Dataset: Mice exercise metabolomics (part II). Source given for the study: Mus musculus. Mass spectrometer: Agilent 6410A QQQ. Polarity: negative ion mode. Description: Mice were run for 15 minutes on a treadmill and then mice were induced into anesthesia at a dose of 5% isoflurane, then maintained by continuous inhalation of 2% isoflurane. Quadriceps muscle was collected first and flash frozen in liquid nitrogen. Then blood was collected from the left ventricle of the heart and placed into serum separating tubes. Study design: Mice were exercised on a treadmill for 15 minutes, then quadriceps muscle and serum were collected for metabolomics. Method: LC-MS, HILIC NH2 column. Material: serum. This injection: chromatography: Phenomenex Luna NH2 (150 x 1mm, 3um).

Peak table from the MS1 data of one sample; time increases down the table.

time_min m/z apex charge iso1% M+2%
16.73 439.056 1.0e3 - - -
16.73 363.082 7.8e2 - - -
16.73 337.902 7.2e2 - - -
16.74 517.035 1.8e3 - - -
16.74 115.082 1.2e3 - - -
16.74 174.962 1.2e3 - - -
16.74 383.060 8.6e2 - - -
16.76 419.037 1.4e3 - - -
16.76 595.008 9.1e2 - - -
16.78 449.294 7.6e2 - - -
16.79 489.283 1.2e3 - - -
16.79 143.113 1.2e3 - - -
16.81 121.034 2.0e3 - - -
16.81 195.909 7.3e2 - - -
16.81 477.268 6.7e2 - - -
16.84 162.845 2.0e3 - - -
16.84 165.024 1.9e3 - - -
16.84 199.812 1.6e3 - - -
16.84 337.905 7.7e2 - - -
16.86 255.827 1.6e3 - - -
16.86 235.186 7.4e2 - - -
16.86 488.285 7.2e2 - - -
16.86 515.284 6.9e2 - - -
16.86 155.953 6.6e2 - - -
16.88 310.906 1.9e3 - - -
16.88 164.841 8.9e2 - - -
16.88 195.037 6.9e2 - - -
16.89 338.898 7.2e2 - - -
16.89 159.847 6.6e2 - - -
16.93 198.956 1.2e3 - - -
16.93 285.103 1.1e3 - - -
16.93 314.907 1.0e3 - - -
16.93 259.924 8.9e2 - - -
16.93 806.990 8.7e2 - - -
16.94 325.022 1.2e3 - - -
16.94 311.911 1.2e3 - - -
16.94 211.937 1.0e3 - - -
16.94 488.289 8.4e2 - - -
16.96 112.940 1.9e3 - - -
16.96 199.809 1.7e3 - - -
16.96 274.885 7.4e2 - - -
16.98 195.812 2.2e3 - - -
16.98 261.058 8.8e2 - - -
16.98 332.918 7.9e2 - - -
16.98 133.014 6.6e2 - - -
16.99 487.287 2.0e3 - - -
16.99 272.887 1.7e3 - - -
16.99 209.068 7.5e2 - - -
17.01 289.916 1.2e3 - - -
17.01 59.017 8.0e2 - - -
17.01 338.903 7.3e2 - - -
17.01 274.886 6.9e2 - - -
17.03 214.916 1.5e3 - - -
17.03 119.033 1.5e3 - - -
17.03 314.911 1.3e3 - - -
17.04 337.900 1.1e3 - - -
17.04 171.143 9.6e2 - - -
17.06 335.909 1.2e3 - - -
17.06 219.846 8.4e2 - - -
17.06 116.966 7.0e2 - - -
17.06 352.862 7.0e2 - - -
17.08 173.962 1.3e3 - - -
17.08 270.936 9.2e2 - - -
17.11 257.826 1.3e3 - - -
17.11 259.925 8.1e2 - - -
17.11 155.954 6.7e2 - - -
17.13 198.958 1.1e3 - - -
17.14 174.959 2.1e3 - - -
17.16 174.956 1.9e3 - - -
17.16 136.942 1.6e3 - - -
17.16 173.964 1.2e3 - - -
17.16 221.848 7.7e2 - - -
17.19 325.027 9.3e2 - - -
17.19 311.913 9.3e2 - - -
17.19 129.097 8.4e2 - - -
17.19 444.244 7.9e2 - - -
17.21 256.238 7.6e2 - - -
17.21 488.280 7.6e2 - - -
17.24 314.906 1.1e3 - - -
17.24 221.845 9.5e2 - - -
17.26 503.280 1.6e3 - - -
17.26 290.915 8.2e2 - - -
17.26 235.188 8.0e2 - - -
17.28 261.060 1.0e3 - - -
17.29 285.104 8.8e2 - - -
17.31 1040.033 8.6e2 - - -
17.31 334.152 7.0e2 - - -
17.33 501.266 1.0e3 - - -
17.33 293.892 6.7e2 - - -
17.34 176.050 1.2e3 - - -
17.34 289.913 1.2e3 - - -
17.34 447.273 6.8e2 - - -
17.34 250.983 6.6e2 - - -
17.38 335.905 9.8e2 - - -
17.38 442.871 8.0e2 - - -
17.38 259.819 7.9e2 - - -
17.41 299.825 1.2e3 - - -
17.44 255.829 1.4e3 - - -
17.44 276.934 7.5e2 - - -
17.46 162.842 1.9e3 - - -
